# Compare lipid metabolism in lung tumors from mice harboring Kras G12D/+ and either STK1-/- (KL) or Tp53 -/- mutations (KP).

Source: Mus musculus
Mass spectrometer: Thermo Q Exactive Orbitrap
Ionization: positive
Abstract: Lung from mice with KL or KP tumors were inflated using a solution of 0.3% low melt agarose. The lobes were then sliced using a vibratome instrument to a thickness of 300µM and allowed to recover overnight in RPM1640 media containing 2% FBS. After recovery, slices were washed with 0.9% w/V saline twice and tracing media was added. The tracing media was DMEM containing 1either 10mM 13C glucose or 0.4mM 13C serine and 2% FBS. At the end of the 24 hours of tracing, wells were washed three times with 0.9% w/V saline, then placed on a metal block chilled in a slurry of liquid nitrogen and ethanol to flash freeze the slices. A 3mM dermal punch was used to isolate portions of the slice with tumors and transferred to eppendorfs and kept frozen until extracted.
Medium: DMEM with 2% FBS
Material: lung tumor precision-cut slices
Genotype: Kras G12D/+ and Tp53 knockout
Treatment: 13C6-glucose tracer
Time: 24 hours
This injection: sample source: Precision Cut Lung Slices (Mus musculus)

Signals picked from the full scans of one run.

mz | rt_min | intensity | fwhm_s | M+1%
258.110 | 1.52 | 1.6e8 | 8 | 9
261.120 | 1.52 | 8.4e7 | 8 | 5
302.019 | 1.81 | 1.2e7 | 34 | -
283.102 | 1.82 | 5.3e7 | 26 | -
296.066 | 1.85 | 7.6e7 | 28 | 9
299.076 | 1.86 | 3.7e7 | 27 | 6
280.092 | 1.87 | 1.1e8 | 26 | 9
515.008 | 1.95 | 1.4e7 | 39 | 14
433.005 | 1.98 | 1.9e7 | 41 | 11
268.998 | 2.04 | 5.8e7 | 47 | 7
284.972 | 2.09 | 1.5e7 | 35 | 7
365.277 | 5.61 | 1.8e7 | 9 | 20
343.296 | 5.66 | 1.8e8 | 6 | 21
301.285 | 5.86 | 3.2e7 | 7 | 18
319.284 | 5.95 | 1.3e7 | 5 | 21
336.311 | 5.95 | 1.3e7 | 5 | 20
460.294 | 5.95 | 1.3e7 | 5 | 22
399.250 | 6.21 | 2.9e7 | 5 | 20
267.172 | 6.22 | 2.1e7 | 6 | 13
372.311 | 6.26 | 3.4e7 | 5 | 24
468.308 | 6.29 | 3.3e7 | 5 | 24
371.327 | 6.37 | 1.1e8 | 5 | 23
610.371 | 6.37 | 1.6e7 | 6 | 33
468.309 | 6.47 | 1.1e8 | 5 | 25
471.318 | 6.47 | 2.7e7 | 5 | 29
555.293 | 6.48 | 1.6e7 | 5 | 27
638.403 | 6.52 | 1.7e7 | 5 | 35
398.326 | 6.55 | 2.9e7 | 7 | 26
329.316 | 6.67 | 1.9e7 | 6 | 20
524.298 | 6.70 | 2.4e7 | 6 | 27
494.324 | 6.73 | 1.8e8 | 8 | 26
497.333 | 6.73 | 3.7e7 | 8 | 22
666.434 | 6.75 | 5.0e7 | 5 | 37
516.306 | 6.76 | 1.9e7 | 7 | 26
424.342 | 6.83 | 4.6e7 | 6 | 27
520.340 | 6.83 | 5.9e7 | 5 | 29
523.350 | 6.83 | 3.3e7 | 5 | 25
547.350 | 6.85 | 1.9e7 | 6 | 28
568.340 | 6.85 | 1.3e7 | 6 | 32
544.340 | 6.86 | 4.5e7 | 5 | 31
448.342 | 6.86 | 1.4e7 | 6 | 30
487.355 | 6.88 | 1.8e7 | 6 | 28
482.324 | 6.88 | 1.7e7 | 6 | 24
478.293 | 6.92 | 1.3e7 | 5 | 25
502.293 | 6.95 | 3.7e7 | 5 | 28
520.340 | 7.01 | 1.5e8 | 6 | 29
523.349 | 7.01 | 7.8e7 | 6 | 26
568.339 | 7.01 | 4.5e7 | 6 | 33
542.322 | 7.01 | 1.3e7 | 6 | 27
544.340 | 7.02 | 1.3e8 | 6 | 29
547.349 | 7.02 | 4.8e7 | 6 | 27
566.321 | 7.04 | 1.3e7 | 6 | 30
400.342 | 7.11 | 3.2e8 | 7 | 26
526.292 | 7.11 | 4.2e7 | 6 | 31
478.293 | 7.11 | 3.9e7 | 6 | 26
502.292 | 7.11 | 1.2e8 | 6 | 29
505.302 | 7.11 | 1.2e7 | 6 | 24
496.340 | 7.13 | 2.9e8 | 6 | 27
499.349 | 7.13 | 6.7e7 | 6 | 25
454.293 | 7.22 | 2.1e7 | 5 | 23
300.290 | 7.23 | 1.3e7 | 7 | 20
282.279 | 7.23 | 1.2e7 | 7 | 18
346.274 | 7.24 | 3.7e7 | 5 | 25
583.324 | 7.26 | 2.5e7 | 5 | 29
594.376 | 7.26 | 1.9e7 | 5 | 32
601.334 | 7.26 | 1.3e7 | 5 | 30
526.314 | 7.31 | 3.8e7 | 7 | 27
496.340 | 7.33 | 9.5e8 | 7 | 27
499.349 | 7.33 | 2.2e8 | 7 | 23
525.365 | 7.38 | 1.2e7 | 6 | 24
426.358 | 7.38 | 9.6e7 | 7 | 28
518.322 | 7.38 | 4.2e7 | 9 | 26
522.355 | 7.38 | 2.9e7 | 6 | 29
454.293 | 7.44 | 1.1e8 | 6 | 23
457.303 | 7.44 | 2.6e7 | 6 | 19
622.408 | 7.44 | 1.9e7 | 10 | 32
480.309 | 7.48 | 1.8e7 | 6 | 26
522.356 | 7.58 | 1.4e8 | 6 | 30
525.365 | 7.58 | 6.0e7 | 6 | 26
544.337 | 7.58 | 1.9e7 | 7 | 28
414.358 | 7.59 | 1.2e7 | 6 | 25
638.439 | 7.59 | 1.2e7 | 6 | 33
480.309 | 7.67 | 8.2e7 | 6 | 26
650.439 | 7.68 | 4.4e7 | 10 | 36
452.373 | 7.68 | 1.7e7 | 6 | 30
420.332 | 7.69 | 2.6e7 | 5 | 24
704.447 | 7.71 | 2.0e7 | 6 | 38
502.327 | 7.79 | 3.0e7 | 6 | 27
480.345 | 7.79 | 1.5e8 | 6 | 27
515.387 | 7.81 | 3.2e7 | 6 | 27
504.342 | 7.81 | 1.4e7 | 6 | 26
510.355 | 7.81 | 1.2e7 | 6 | 28
482.359 | 7.82 | 7.8e7 | 6 | 24
438.298 | 7.91 | 2.4e8 | 6 | 24
440.312 | 7.92 | 4.5e7 | 6 | 23
508.377 | 8.04 | 1.2e7 | 6 | 29
524.372 | 8.08 | 4.6e7 | 6 | 29
527.381 | 8.08 | 1.3e7 | 6 | 24
637.306 | 8.12 | 6.1e7 | 5 | 36
654.332 | 8.12 | 4.9e7 | 5 | 37
524.372 | 8.30 | 2.8e8 | 6 | 30
527.380 | 8.30 | 8.0e7 | 6 | 26
546.353 | 8.30 | 4.7e7 | 6 | 29
1047.735 | 8.30 | 1.4e7 | 4 | 55
549.363 | 8.30 | 1.3e7 | 6 | 25
963.641 | 8.40 | 2.5e7 | 5 | 51
518.369 | 8.41 | 1.2e7 | 6 | 30
543.418 | 8.78 | 2.1e7 | 5 | 30
508.377 | 8.78 | 1.7e7 | 6 | 31
510.392 | 8.81 | 1.2e7 | 6 | 31
771.646 | 9.23 | 2.3e7 | 4 | 49
510.452 | 10.09 | 2.1e7 | 6 | 36
606.449 | 10.21 | 1.2e7 | 6 | 37
675.676 | 10.31 | 2.3e8 | 5 | 50
884.543 | 10.33 | 1.6e7 | 5 | 58
849.506 | 10.33 | 1.4e7 | 5 | 56
801.506 | 10.38 | 1.3e7 | 5 | 51
573.488 | 10.47 | 1.8e7 | 6 | 40
523.472 | 10.54 | 1.4e7 | 5 | 34
788.543 | 10.63 | 2.6e7 | 5 | 47
738.574 | 10.63 | 1.6e7 | 7 | 42
771.517 | 10.63 | 1.3e7 | 5 | 44
679.500 | 10.67 | 1.3e7 | 6 | 40
738.527 | 10.68 | 2.5e7 | 5 | 38
676.490 | 10.68 | 1.6e7 | 6 | 42
721.501 | 10.68 | 1.3e7 | 5 | 42
549.487 | 10.69 | 8.0e7 | 6 | 40
552.497 | 10.69 | 2.1e7 | 6 | 32
903.568 | 10.69 | 2.0e7 | 6 | 42
623.503 | 10.70 | 1.0e8 | 6 | 46
900.559 | 10.70 | 8.7e7 | 6 | 52
883.532 | 10.70 | 5.4e7 | 6 | 52
626.512 | 10.70 | 2.5e7 | 8 | 37
852.559 | 10.73 | 6.0e7 | 6 | 46
835.533 | 10.73 | 5.9e7 | 6 | 46
855.569 | 10.73 | 1.5e7 | 6 | 37
838.542 | 10.73 | 1.4e7 | 6 | 34
879.569 | 10.74 | 3.3e7 | 6 | 45
599.503 | 10.74 | 1.9e8 | 7 | 43
876.559 | 10.74 | 1.0e8 | 6 | 50
859.533 | 10.74 | 8.4e7 | 6 | 49
602.513 | 10.74 | 6.4e7 | 7 | 38
862.542 | 10.74 | 2.9e7 | 6 | 42
705.516 | 10.78 | 2.3e7 | 10 | 35
812.543 | 10.80 | 3.3e7 | 5 | 48
795.516 | 10.80 | 1.4e7 | 4 | 45
725.543 | 10.80 | 1.8e7 | 5 | 42
722.533 | 10.81 | 2.1e7 | 5 | 42
784.512 | 10.82 | 1.5e7 | 12 | 48
760.512 | 10.82 | 1.3e7 | 12 | 40
575.503 | 10.83 | 2.5e8 | 6 | 42
764.543 | 10.83 | 1.0e8 | 6 | 44
578.513 | 10.83 | 6.9e7 | 6 | 37
747.517 | 10.83 | 6.0e7 | 5 | 43
717.554 | 10.83 | 3.3e7 | 6 | 39
788.543 | 10.83 | 3.2e7 | 5 | 41
702.506 | 10.83 | 2.8e7 | 12 | -
770.563 | 10.83 | 2.7e7 | 6 | 37
771.517 | 10.83 | 1.7e7 | 5 | 43
753.537 | 10.83 | 1.6e7 | 5 | 38
625.519 | 10.86 | 5.9e7 | 11 | 42
902.575 | 10.86 | 4.5e7 | 6 | 51
628.529 | 10.86 | 3.2e7 | 9 | 40
885.549 | 10.86 | 2.8e7 | 7 | 49
905.585 | 10.86 | 2.3e7 | 7 | 47
861.549 | 10.86 | 2.3e7 | 11 | -
888.559 | 10.86 | 1.7e7 | 6 | 46
878.575 | 10.87 | 2.7e7 | 11 | -
608.465 | 10.88 | 3.3e7 | 5 | 33
900.801 | 10.90 | 7.7e7 | 46 | 61
924.801 | 10.90 | 6.2e7 | 44 | 60
1227.757 | 10.90 | 2.8e7 | 6 | -
824.752 | 10.90 | 2.2e7 | 42 | 31
892.600 | 10.91 | 2.5e7 | 5 | 44
1228.761 | 10.93 | 2.1e7 | 6 | -
820.738 | 10.93 | 2.0e7 | 44 | 57
675.543 | 10.94 | 7.9e7 | 5 | 42
601.519 | 10.95 | 1.1e8 | 6 | 43
823.748 | 10.95 | 4.2e7 | 42 | -
790.559 | 10.95 | 3.9e7 | 5 | 44
604.529 | 10.95 | 3.0e7 | 12 | 38
773.533 | 10.95 | 1.8e7 | 5 | 47
814.559 | 10.95 | 1.4e7 | 4 | 50
869.553 | 11.00 | 2.2e7 | 5 | 51
609.524 | 11.00 | 1.8e7 | 5 | 44
780.538 | 11.01 | 1.6e8 | 7 | 45
783.548 | 11.01 | 2.3e7 | 7 | 36
613.519 | 11.01 | 1.6e7 | 5 | 37
678.507 | 11.01 | 3.0e8 | 5 | 41
687.536 | 11.01 | 3.7e7 | 6 | -
685.530 | 11.01 | 3.0e7 | 5 | -
697.570 | 11.01 | 1.9e7 | 6 | -
699.577 | 11.01 | 1.9e7 | 6 | -
701.583 | 11.01 | 1.7e7 | 5 | 53
696.566 | 11.01 | 1.6e7 | 6 | -
698.573 | 11.01 | 1.6e7 | 5 | -
700.580 | 11.01 | 1.4e7 | 6 | -
681.516 | 11.02 | 1.3e8 | 5 | 49
689.543 | 11.02 | 4.3e7 | 5 | -
691.550 | 11.02 | 3.9e7 | 5 | 60
688.540 | 11.02 | 3.6e7 | 6 | -
845.553 | 11.02 | 3.4e7 | 5 | 52
686.533 | 11.02 | 3.3e7 | 5 | -
690.546 | 11.02 | 3.2e7 | 5 | -
585.524 | 11.02 | 3.1e7 | 5 | 43
684.526 | 11.02 | 3.0e7 | 5 | -
695.563 | 11.02 | 2.1e7 | 5 | -
551.503 | 11.05 | 1.1e8 | 5 | 39
554.513 | 11.05 | 5.1e7 | 5 | 35
740.543 | 11.05 | 2.7e7 | 5 | 46
746.563 | 11.05 | 1.3e7 | 5 | 37
723.517 | 11.06 | 1.6e7 | 5 | 51
837.548 | 11.07 | 3.1e7 | 5 | 50
854.575 | 11.07 | 3.0e7 | 5 | 46
701.559 | 11.10 | 6.7e8 | 6 | 45
710.615 | 11.11 | 7.1e7 | 5 | 41
871.569 | 11.11 | 1.3e7 | 5 | 60
611.539 | 11.11 | 1.2e7 | 5 | 46
580.529 | 11.14 | 9.2e7 | 6 | 36
755.554 | 11.14 | 1.5e7 | 5 | 39
577.519 | 11.15 | 2.9e8 | 6 | 41
766.559 | 11.15 | 8.4e7 | 6 | 46
749.532 | 11.15 | 4.9e7 | 5 | 43
772.579 | 11.15 | 2.7e7 | 5 | 39
762.527 | 11.15 | 3.9e7 | 8 | 44
651.534 | 11.18 | 5.8e7 | 6 | 46
928.591 | 11.18 | 4.6e7 | 5 | 59
911.564 | 11.18 | 2.8e7 | 5 | 50
654.544 | 11.18 | 1.2e7 | 6 | 44
806.554 | 11.19 | 5.5e7 | 14 | 42
713.552 | 11.19 | 2.9e7 | 7 | -
717.565 | 11.19 | 2.8e7 | 7 | 55
711.545 | 11.20 | 2.5e7 | 7 | -
704.522 | 11.21 | 6.3e8 | 8 | 42
707.532 | 11.21 | 2.0e8 | 9 | 44
880.591 | 11.21 | 4.7e7 | 7 | 49
714.555 | 11.21 | 3.6e7 | 6 | -
715.559 | 11.21 | 3.5e7 | 7 | -
712.548 | 11.21 | 3.2e7 | 6 | -
716.562 | 11.21 | 2.8e7 | 7 | -
710.542 | 11.21 | 2.7e7 | 6 | -
627.535 | 11.21 | 3.5e8 | 7 | 45
904.591 | 11.21 | 2.1e8 | 7 | 53
887.564 | 11.21 | 1.5e8 | 7 | 50
603.535 | 11.21 | 1.3e8 | 8 | 43
630.544 | 11.21 | 9.4e7 | 7 | 39
890.574 | 11.21 | 4.4e7 | 7 | 41
606.544 | 11.21 | 4.3e7 | 12 | 39
863.564 | 11.21 | 4.2e7 | 7 | 49
809.564 | 11.21 | 2.1e7 | 14 | -
883.601 | 11.21 | 1.3e7 | 7 | 49
866.574 | 11.21 | 1.3e7 | 7 | 41
907.600 | 11.22 | 5.8e7 | 7 | 43
731.531 | 11.24 | 2.0e7 | 3 | 36
689.559 | 11.25 | 1.2e8 | 5 | 40
728.522 | 11.26 | 1.5e8 | 5 | 44
719.570 | 11.27 | 1.7e8 | 5 | 44
836.543 | 11.28 | 8.9e7 | 9 | 52
778.538 | 11.29 | 7.1e7 | 5 | 48
781.548 | 11.29 | 3.0e7 | 5 | 49
692.522 | 11.30 | 6.0e7 | 5 | 45
812.543 | 11.32 | 2.1e8 | 10 | 49
788.543 | 11.32 | 9.6e7 | 10 | 49
695.532 | 11.32 | 2.2e7 | 5 | 40
792.574 | 11.32 | 1.8e7 | 12 | 45
862.624 | 11.32 | 1.7e7 | 5 | 43
754.538 | 11.34 | 1.8e8 | 6 | 47
757.547 | 11.34 | 1.1e8 | 5 | 48
531.408 | 11.34 | 1.5e7 | 5 | 33
739.567 | 11.35 | 2.3e7 | 6 | -
737.561 | 11.35 | 2.0e7 | 6 | -
741.574 | 11.35 | 2.7e7 | 6 | 62
738.564 | 11.35 | 1.8e7 | 6 | -
740.571 | 11.36 | 1.8e7 | 6 | -
745.587 | 11.36 | 1.5e7 | 7 | 36
733.548 | 11.37 | 3.5e8 | 7 | 41
716.522 | 11.37 | 1.3e7 | 6 | -
730.538 | 11.38 | 8.2e8 | 8 | 45
750.564 | 11.38 | 1.5e7 | 5 | 40
753.574 | 11.38 | 1.3e7 | 5 | -
688.491 | 11.41 | 1.4e7 | 6 | 44
906.606 | 11.42 | 3.8e7 | 5 | 52
889.580 | 11.42 | 2.9e7 | 5 | 49
632.560 | 11.42 | 1.5e7 | 5 | 39
804.554 | 11.43 | 1.2e8 | 5 | 51
808.569 | 11.43 | 7.8e7 | 5 | 40
629.550 | 11.43 | 7.0e7 | 5 | 41
807.563 | 11.43 | 4.1e7 | 5 | -
811.579 | 11.43 | 2.1e7 | 6 | 40
838.559 | 11.45 | 2.5e7 | 5 | 52
780.553 | 11.46 | 1.8e8 | 5 | 48
783.563 | 11.46 | 1.4e8 | 5 | 43
718.538 | 11.46 | 1.1e8 | 5 | 43
723.569 | 11.46 | 3.2e7 | 4 | 43
721.548 | 11.46 | 2.6e7 | 5 | 35
756.553 | 11.48 | 2.8e8 | 6 | 48
759.563 | 11.48 | 2.4e8 | 6 | 41
1459.121 | 11.50 | 2.7e7 | 4 | 86
1462.131 | 11.50 | 2.4e7 | 4 | 77
1483.121 | 11.50 | 1.3e7 | 5 | 87
713.607 | 11.50 | 1.2e7 | 5 | 54
703.575 | 11.51 | 3.1e9 | 6 | 44
1406.143 | 11.51 | 1.4e8 | 4 | 88
738.506 | 11.51 | 1.5e7 | 6 | 49
725.556 | 11.51 | 1.3e7 | 5 | 57
854.569 | 11.54 | 2.3e7 | 5 | 61
857.579 | 11.54 | 1.3e7 | 5 | 41
1409.106 | 11.55 | 7.4e7 | 4 | 89
661.527 | 11.55 | 1.4e7 | 5 | 29
1412.069 | 11.58 | 1.2e8 | 5 | 86
717.574 | 11.58 | 9.1e7 | 6 | -
716.571 | 11.58 | 8.4e7 | 6 | -
713.560 | 11.58 | 5.9e7 | 6 | -
723.594 | 11.58 | 4.0e7 | 7 | 62
830.569 | 11.58 | 3.8e7 | 7 | 55
727.608 | 11.58 | 3.4e7 | 6 | 68
833.579 | 11.58 | 3.1e7 | 7 | 54
731.621 | 11.58 | 2.9e7 | 7 | 50
726.604 | 11.58 | 2.3e7 | 6 | -
706.538 | 11.59 | 1.8e9 | 6 | 43
709.547 | 11.59 | 4.5e8 | 6 | 44
719.581 | 11.59 | 8.3e7 | 7 | 63
718.577 | 11.59 | 7.5e7 | 6 | -
712.557 | 11.59 | 6.3e7 | 6 | -
715.567 | 11.60 | 7.8e7 | 6 | -
714.564 | 11.60 | 7.6e7 | 6 | -
1515.114 | 11.62 | 1.2e7 | 8 | 69
605.550 | 11.62 | 3.2e7 | 10 | 45
768.553 | 11.62 | 1.7e7 | 6 | 46
790.559 | 11.63 | 3.6e8 | 8 | 48
809.579 | 11.63 | 1.1e8 | 5 | 46
806.569 | 11.63 | 9.5e7 | 5 | 49
744.553 | 11.63 | 4.2e7 | 5 | 46
747.563 | 11.63 | 2.2e7 | 5 | 37
1491.110 | 11.64 | 1.2e7 | 4 | 90
785.579 | 11.65 | 1.9e8 | 4 | 44
782.569 | 11.65 | 1.6e8 | 4 | 48
738.646 | 11.65 | 2.1e7 | 4 | 48
729.591 | 11.66 | 5.8e7 | 4 | 45
840.574 | 11.66 | 1.5e7 | 12 | -
696.496 | 11.67 | 2.3e7 | 4 | 47
764.522 | 11.67 | 2.2e7 | 5 | 44
740.558 | 11.67 | 1.6e7 | 3 | 43
525.537 | 11.67 | 1.2e7 | 4 | 30
1438.086 | 11.68 | 3.2e7 | 5 | 95
518.493 | 11.68 | 2.2e7 | 4 | 35
1517.126 | 11.68 | 1.4e7 | 5 | 72
536.504 | 11.69 | 1.6e7 | 4 | 34
740.522 | 11.69 | 1.3e7 | 5 | 57
1522.106 | 11.70 | 1.2e7 | 5 | 84
1464.101 | 11.73 | 3.9e8 | 6 | 89
1437.137 | 11.73 | 1.8e7 | 4 | 83
754.536 | 11.73 | 1.5e7 | 8 | 46
705.591 | 11.75 | 2.5e8 | 6 | 45
744.593 | 11.75 | 4.8e7 | 8 | -
747.603 | 11.75 | 4.3e7 | 8 | 48
743.590 | 11.75 | 4.2e7 | 8 | -
746.600 | 11.75 | 4.0e7 | 8 | -
741.583 | 11.75 | 3.0e7 | 8 | -
732.554 | 11.76 | 4.2e9 | 8 | 45
735.563 | 11.76 | 8.0e8 | 8 | 39
745.596 | 11.76 | 4.8e7 | 8 | -
740.580 | 11.76 | 3.2e7 | 8 | -
742.586 | 11.76 | 4.4e7 | 8 | -
690.507 | 11.78 | 6.4e7 | 5 | 40
766.575 | 11.78 | 1.5e7 | 4 | 45
717.591 | 11.79 | 3.4e7 | 4 | 45
1538.117 | 11.80 | 5.6e7 | 4 | 97
947.781 | 11.80 | 2.8e7 | 6 | 66
900.802 | 11.80 | 2.5e7 | 6 | 64
873.765 | 11.80 | 2.1e7 | 5 | 57
806.570 | 11.81 | 1.1e9 | 4 | 52
809.579 | 11.81 | 3.4e8 | 4 | 44
870.755 | 11.81 | 1.5e7 | 6 | 65
944.771 | 11.81 | 1.5e7 | 6 | 68
764.559 | 11.81 | 1.5e7 | 4 | 45
1612.133 | 11.81 | 1.2e7 | 3 | 114
1514.117 | 11.83 | 3.1e7 | 4 | 101
1588.133 | 11.83 | 2.3e7 | 4 | 126
1493.127 | 11.83 | 2.1e7 | 7 | 73
720.554 | 11.83 | 1.8e8 | 5 | 45
723.564 | 11.83 | 4.2e7 | 5 | 39
1490.117 | 11.83 | 2.6e7 | 6 | 83
782.570 | 11.84 | 1.1e9 | 7 | 50
785.579 | 11.84 | 5.6e8 | 7 | 44
1564.132 | 11.84 | 6.5e7 | 5 | 88
1567.142 | 11.84 | 6.4e7 | 4 | 82
764.522 | 11.84 | 6.1e7 | 7 | 50
795.613 | 11.84 | 1.6e7 | 6 | 67
793.606 | 11.84 | 1.5e7 | 6 | -
1478.117 | 11.84 | 1.3e7 | 5 | 76
794.609 | 11.84 | 1.3e7 | 6 | -
767.532 | 11.85 | 4.2e7 | 6 | 39
792.603 | 11.86 | 1.2e7 | 6 | -
1543.142 | 11.87 | 1.2e8 | 6 | 84
1540.132 | 11.87 | 1.1e8 | 6 | 96
768.603 | 11.87 | 1.6e7 | 7 | -
758.570 | 11.88 | 1.6e9 | 8 | 48
761.579 | 11.88 | 7.8e8 | 8 | 44
1516.132 | 11.88 | 9.4e7 | 6 | 94
